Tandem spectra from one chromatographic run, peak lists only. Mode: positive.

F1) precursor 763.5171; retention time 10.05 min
101.071 1000, 706.484 127, 707.155 84, 706.146 79, 761.014 67, 754.701 62, 761.297 59, 402.249 57, 696.491 57, 505.363 53, 718.789 53, 418.313 52, 504.834 52, 541.358 52, 551.319 52, 102.068 50, 563.647 50, 721.168 48, 458.794 47, 464.288 47, 513.329 45, 151.105 42

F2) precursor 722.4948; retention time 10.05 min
685.436 1000, 686.438 278, 663.457 155, 664.456 117, 607.396 91, 495.266 85, 720.825 85, 551.334 84, 439.203 76, 383.146 51, 496.270 47, 440.208 43, 719.001 43, 608.384 38, 327.081 37, 552.327 31, 719.397 27, 719.497 27, 497.266 25, 687.446 22

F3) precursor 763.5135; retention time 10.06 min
101.070 1000, 763.518 137, 102.072 117, 706.154 109, 475.298 99, 706.815 78, 717.978 72, 723.519 62, 761.161 62, 193.112 58, 462.445 58, 233.180 57, 283.256 55, 614.880 55, 267.175 53, 487.332 53, 609.408 53, 724.754 52, 654.284 50, 708.838 50, 761.805 50, 159.138 48

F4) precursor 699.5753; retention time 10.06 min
699.581 1000, 696.489 582, 696.987 387, 697.563 160, 697.491 125, 525.338 110, 251.125 104, 584.055 104, 695.979 96, 680.709 85, 697.439 83, 547.843 81, 247.835 79, 228.815 75, 696.238 73, 400.269 67, 302.227 64, 447.292 64, 221.114 62, 696.435 62, 503.954 58, 511.957 58

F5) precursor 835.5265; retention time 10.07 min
173.079 1000, 832.905 150, 833.575 148, 685.426 100, 525.869 67, 435.283 65, 833.227 65, 380.260 63, 831.881 63, 306.210 59, 175.092 55, 696.472 55, 751.439 55, 81.066 54, 473.824 54, 663.522 54, 671.397 54, 493.667 52, 641.937 52, 696.914 52, 817.685 52, 97.026 48

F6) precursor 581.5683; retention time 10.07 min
282.280 1000, 325.322 383, 283.284 302, 326.310 270, 343.331 251, 579.480 154, 112.119 109, 134.105 103, 521.030 103, 452.311 96, 495.142 93, 281.306 84, 558.068 84, 343.067 80, 217.102 77, 344.340 74, 251.129 71, 443.258 71, 579.819 71, 166.925 68, 177.011 68, 229.029 68

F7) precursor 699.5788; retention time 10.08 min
699.572 1000, 696.496 370, 696.995 263, 697.493 180, 697.555 163, 698.007 125, 696.213 86, 438.780 63, 696.013 58, 587.744 55, 239.806 49, 697.435 49, 355.158 47, 696.642 47, 271.918 45, 409.268 45, 255.150 44, 381.187 44, 584.412 44, 436.692 43, 117.092 41, 173.068 41

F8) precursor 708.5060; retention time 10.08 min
706.478 1000, 706.150 944, 706.815 906, 705.835 128, 705.549 115, 708.507 101, 551.324 88, 439.194 86, 607.383 83, 663.455 83, 705.492 68, 495.257 66, 706.702 66, 706.293 56, 342.722 54, 376.936 54, 608.407 53, 175.021 50, 531.342 50, 383.128 48, 705.755 48, 706.637 48

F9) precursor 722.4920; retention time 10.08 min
685.435 1000, 686.441 284, 663.449 141, 664.461 119, 495.275 102, 551.335 86, 607.390 66, 439.203 65, 719.404 57, 383.135 56, 552.335 44, 440.203 39, 496.265 39, 720.839 38, 665.467 32, 720.746 32, 720.175 31, 718.487 30, 609.399 29, 327.086 28, 234.178 26, 608.390 26

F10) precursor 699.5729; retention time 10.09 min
699.573 1000, 696.489 273, 697.555 191, 696.980 153, 697.995 106, 697.494 92, 696.221 78, 695.607 64, 380.238 62, 695.708 62, 697.606 55, 342.220 50, 99.079 47, 667.927 44, 190.057 43, 228.814 43, 235.160 43, 267.176 43, 438.789 41, 305.879 40, 193.771 39, 445.274 39

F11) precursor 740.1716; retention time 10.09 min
740.177 1000, 737.765 867, 738.503 795, 685.430 674, 81.027 578, 485.354 566, 737.485 554, 737.589 410, 243.156 398, 275.030 398, 723.289 398, 401.260 385, 402.945 385, 575.728 385, 653.385 385, 487.826 373, 571.069 373, 448.976 361, 621.419 349, 279.127 337, 369.916 337, 453.298 325

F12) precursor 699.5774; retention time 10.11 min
699.576 1000, 696.488 192, 696.993 184, 697.493 142, 696.542 103, 696.225 91, 695.716 83, 697.570 66, 697.991 65, 115.080 47, 467.315 42, 526.166 41, 496.320 40, 255.158 39, 409.271 39, 273.190 38, 323.150 37, 157.102 36, 364.257 36, 538.784 35, 326.715 34, 632.928 34

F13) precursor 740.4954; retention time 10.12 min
738.761 1000, 738.500 987, 737.505 750, 738.677 600, 711.527 562, 244.171 462, 685.438 462, 165.112 437, 724.726 412, 159.119 400, 583.391 400, 485.411 387, 409.947 375, 724.490 362, 737.960 362, 674.960 350, 533.005 337, 738.089 325, 485.339 312, 643.502 312, 733.778 312, 283.259 300

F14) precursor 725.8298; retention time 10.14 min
685.438 1000, 686.438 369, 725.833 256, 723.895 165, 663.448 148, 687.443 140, 723.284 125, 439.188 117, 551.311 81, 607.405 78, 583.370 76, 703.469 76, 95.088 74, 723.508 74, 724.313 74, 248.165 70, 684.418 68, 721.144 68, 239.130 64, 491.212 64, 663.499 64, 723.699 64

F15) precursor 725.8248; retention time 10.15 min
685.433 1000, 686.435 435, 725.831 274, 724.253 184, 687.448 133, 723.707 120, 409.768 114, 467.309 114, 723.485 114, 665.473 108, 723.991 101, 724.095 99, 723.900 86, 535.970 82, 353.241 80, 244.176 76, 305.873 74, 722.529 74, 688.706 72, 383.152 70, 475.351 70, 664.455 68

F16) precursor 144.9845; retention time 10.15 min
121.966 1000, 131.958 150, 144.984 147, 116.971 91, 123.962 66, 114.954 61, 132.959 54, 138.947 45, 122.965 37, 118.970 27, 104.072 24

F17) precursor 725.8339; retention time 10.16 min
685.432 1000, 686.431 580, 725.829 447, 724.254 273, 117.090 214, 723.305 214, 723.502 195, 723.999 184, 723.010 168, 687.442 158, 663.444 144, 723.575 120, 591.061 104, 261.108 94, 350.218 94, 380.255 94, 394.778 94, 438.283 94, 723.693 94, 723.835 91, 195.780 88, 707.202 88

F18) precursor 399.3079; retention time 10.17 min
399.309 1000, 397.288 149, 352.969 53, 240.999 51, 368.993 51, 179.069 50, 204.930 50, 352.684 48, 382.407 47, 115.953 45, 185.135 44, 319.177 41, 325.653 41, 230.993 39, 378.003 39, 331.942 36, 239.090 33, 231.056 32, 124.082 30, 207.011 30, 239.160 30, 279.118 30

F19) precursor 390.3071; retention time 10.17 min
390.308 1000, 115.953 87, 377.002 87, 135.055 84, 226.049 84, 187.024 75, 209.139 75, 346.226 72, 290.953 69, 169.041 66, 81.069 63, 149.094 60, 341.947 60, 388.285 60, 163.065 57, 301.130 57, 220.955 54, 223.100 54, 157.081 48, 385.384 48

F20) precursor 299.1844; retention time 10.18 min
299.180 1000, 283.175 141, 184.883 111, 253.180 97, 297.191 89, 88.077 76, 156.960 62, 162.073 62, 121.062 57, 241.138 49, 281.121 43

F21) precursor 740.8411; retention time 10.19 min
739.007 1000, 740.840 906, 739.257 744, 738.498 740, 738.756 377, 739.172 287, 670.456 202, 738.684 184, 713.815 170, 199.065 157, 739.134 157, 305.125 148, 711.540 148, 473.979 143, 721.610 143, 308.294 135, 720.490 135, 738.001 135, 738.884 135, 555.375 130, 721.484 121, 554.872 117

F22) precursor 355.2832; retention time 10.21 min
355.283 1000, 353.353 258, 353.285 159, 353.189 139, 103.011 102, 208.902 95, 332.844 95, 332.878 85, 109.095 78, 97.102 71, 215.046 71, 288.153 71, 82.945 64, 245.011 64, 352.214 64, 108.983 61, 353.159 61

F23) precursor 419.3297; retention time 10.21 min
419.336 1000, 417.254 575, 235.108 225, 257.135 200, 218.973 183, 211.225 175, 397.988 167, 391.223 158, 343.150 150, 353.939 150, 405.175 142, 407.503 142, 115.966 133, 414.500 133

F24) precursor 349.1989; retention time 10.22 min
347.173 1000, 129.995 750, 80.954 722, 327.003 556, 135.075 528, 231.088 472, 347.219 472, 328.997 444

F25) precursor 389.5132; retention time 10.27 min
387.269 1000, 117.963 929, 358.005 893, 82.943 821, 319.146 750, 121.076 679, 256.031 679, 192.969 643, 226.950 643, 251.125 643, 254.089 643, 365.991 643, 240.971 571, 384.764 571, 387.117 571

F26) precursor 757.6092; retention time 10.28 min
757.614 1000, 755.535 118, 754.259 111, 753.584 102, 589.485 100, 755.188 98, 755.602 87, 754.802 82, 173.090 78, 754.587 76, 290.261 71, 715.085 65, 340.171 62, 311.152 60, 390.316 60, 746.305 60, 313.194 58, 302.701 56, 532.561 56, 350.716 53, 378.966 53, 547.365 53

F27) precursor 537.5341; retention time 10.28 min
282.282 1000, 537.539 561, 281.297 206, 117.959 134, 203.053 122, 299.306 122, 369.008 122, 180.896 112, 275.089 93, 507.821 81, 386.810 75, 200.974 72, 237.199 72, 412.086 72, 479.107 72, 489.813 72, 510.793 72, 129.987 65, 137.055 65, 250.994 65, 283.001 65, 520.419 65

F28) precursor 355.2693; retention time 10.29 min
353.194 1000, 129.985 767, 353.356 698, 245.035 651, 353.235 581, 242.958 488, 311.221 488, 208.908 418, 190.906 395, 323.188 395

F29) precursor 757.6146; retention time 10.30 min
757.614 1000, 755.177 185, 755.608 160, 244.167 130, 709.509 119, 590.488 114, 755.551 110, 754.544 76, 753.537 71, 753.614 66, 623.266 64, 753.199 64, 754.579 64, 311.899 60, 138.971 57, 546.354 55, 316.868 53, 584.910 53, 738.747 53, 754.017 53, 696.813 48, 267.156 46

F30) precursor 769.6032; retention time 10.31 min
150.094 1000, 766.874 723, 767.532 723, 341.214 702, 460.297 681, 106.967 660, 440.266 617, 767.337 596, 234.079 574, 732.498 574, 103.075 553, 197.084 553, 561.017 553, 725.047 553, 768.040 553, 111.092 532, 602.437 532, 729.002 532, 356.131 511, 387.237 511, 485.021 511, 635.403 511

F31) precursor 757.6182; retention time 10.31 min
757.616 1000, 755.592 113, 753.602 109, 755.527 105, 754.008 103, 754.852 87, 610.422 83, 717.724 75, 397.953 71, 754.610 71, 559.514 69, 754.248 69, 160.908 65, 753.852 65, 266.968 63, 739.006 63, 601.574 61, 754.549 61, 137.016 59, 217.097 59, 401.176 59, 754.756 53

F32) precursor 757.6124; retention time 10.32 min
757.616 1000, 754.509 128, 755.520 125, 754.080 77, 755.469 73, 755.613 65, 108.082 63, 753.608 63, 739.008 61, 753.024 61, 754.248 61, 754.604 61, 737.109 59, 755.858 59, 293.202 55, 482.191 55, 750.522 53, 101.097 51, 271.082 51, 325.296 51, 754.676 51, 709.575 49

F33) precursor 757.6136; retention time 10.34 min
757.615 1000, 755.597 69, 753.590 62, 526.466 56, 755.530 56, 517.257 44, 218.110 42, 753.557 42, 458.925 41, 755.382 41, 490.339 37, 755.005 36, 756.046 36, 739.909 33, 754.651 33, 87.046 32, 371.193 30, 436.141 30, 370.180 29, 429.003 29, 648.424 29, 739.524 29

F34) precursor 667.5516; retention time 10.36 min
667.546 1000, 283.290 97, 664.508 92, 101.096 74, 130.105 72, 211.101 72, 357.244 72, 664.796 69, 133.990 66, 665.467 66, 127.040 64, 167.093 64, 255.238 64, 564.968 61, 503.151 59, 267.121 56, 665.147 56, 309.274 54, 337.176 54, 357.139 54, 415.211 54, 664.652 54

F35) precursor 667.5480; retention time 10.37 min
667.546 1000, 665.452 393, 665.797 163, 622.055 156, 664.485 129, 635.351 125, 664.439 122, 665.527 115, 648.698 112, 375.194 108, 554.901 108, 186.997 98, 573.489 92, 665.661 92, 217.097 88, 271.078 88, 269.001 85, 456.291 85, 90.974 81, 379.041 81, 472.815 81, 653.046 81

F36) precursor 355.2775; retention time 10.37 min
353.355 1000, 121.105 654, 210.100 500, 313.886 500, 353.384 500, 107.966 481, 118.972 404, 219.014 404, 196.884 385, 353.218 346, 332.965 308, 353.260 308

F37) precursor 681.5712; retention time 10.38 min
681.564 1000, 679.047 149, 409.123 132, 283.032 107, 659.078 107, 615.517 104, 173.077 101, 432.112 101, 677.465 101, 616.507 99, 510.964 96, 679.538 96, 506.954 85, 659.391 79, 121.100 73, 663.198 73, 663.454 73, 236.925 70, 350.996 70, 455.290 70, 679.982 68, 123.034 65

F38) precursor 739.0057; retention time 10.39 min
739.010 1000, 735.502 333, 326.986 292, 410.292 214, 473.982 208, 584.395 208, 383.266 202, 402.897 202, 421.268 196, 628.409 196, 729.006 196, 351.229 190, 397.234 190, 702.032 190, 409.781 179, 642.432 173, 677.325 173, 720.978 173, 736.648 167, 101.096 161, 310.236 161, 386.731 161

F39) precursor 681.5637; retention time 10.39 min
681.561 1000, 391.314 134, 679.398 125, 639.534 115, 662.903 102, 623.475 98, 322.976 95, 281.211 92, 342.885 89, 621.426 89, 662.777 89, 225.076 85, 495.293 85, 289.158 82, 526.680 82, 125.082 79, 246.077 79, 585.416 79, 679.677 79, 426.337 75, 475.309 75, 513.268 75

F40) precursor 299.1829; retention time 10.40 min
299.181 1000, 297.243 163, 204.144 67, 130.983 65, 141.034 62, 140.996 54, 237.108 54, 115.956 52, 162.999 52, 256.912 52, 228.183 49, 229.105 47, 252.880 44, 251.902 41

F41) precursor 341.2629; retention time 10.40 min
341.266 1000, 184.887 102, 301.021 96, 299.044 76, 283.133 74, 301.074 63, 326.739 63, 279.160 61, 167.100 53, 338.889 53, 135.000 51, 221.064 51, 131.081 48, 297.074 46, 339.255 46, 277.894 43, 339.139 43, 211.100 41

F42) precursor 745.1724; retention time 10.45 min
745.177 1000, 743.516 385, 545.368 251, 743.021 238, 742.509 190, 628.423 160, 248.169 147, 718.767 147, 726.927 147, 741.587 147, 389.250 138, 719.829 138, 217.162 130, 132.997 125, 297.194 121, 467.306 121, 742.919 121, 123.040 117, 307.698 117, 339.319 117, 466.790 117, 80.023 113

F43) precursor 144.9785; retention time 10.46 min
121.966 1000, 144.981 205, 131.960 131, 133.958 27, 76.932 26, 103.955 26

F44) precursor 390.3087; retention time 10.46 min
390.310 1000, 343.899 97, 117.023 94, 160.983 85, 319.225 85, 388.182 79, 231.104 76, 388.155 72, 372.232 66, 388.278 66, 331.217 60, 343.974 60, 323.174 50, 388.227 50

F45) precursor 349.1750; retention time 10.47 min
347.173 1000, 347.204 1000, 85.999 557, 293.126 371, 289.143 357, 173.012 343, 263.166 343, 247.139 328, 282.993 314, 125.986 300, 147.001 300, 199.987 300, 211.054 286, 265.024 286, 289.020 286, 325.976 286, 291.112 271, 319.038 228

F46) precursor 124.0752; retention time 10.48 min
107.062 1000

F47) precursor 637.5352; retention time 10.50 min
637.535 1000, 634.426 365, 634.620 160, 207.073 111, 197.092 101, 248.166 101, 599.241 101, 572.550 94, 286.864 87, 196.113 83, 251.135 76, 323.147 76, 396.779 76, 443.263 73, 466.236 73, 184.981 69, 381.289 69, 573.097 69, 614.079 69, 106.062 66, 277.138 66, 633.121 66

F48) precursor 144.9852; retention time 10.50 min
121.966 1000, 144.981 166, 131.960 125, 123.968 73, 103.960 24, 90.936 23
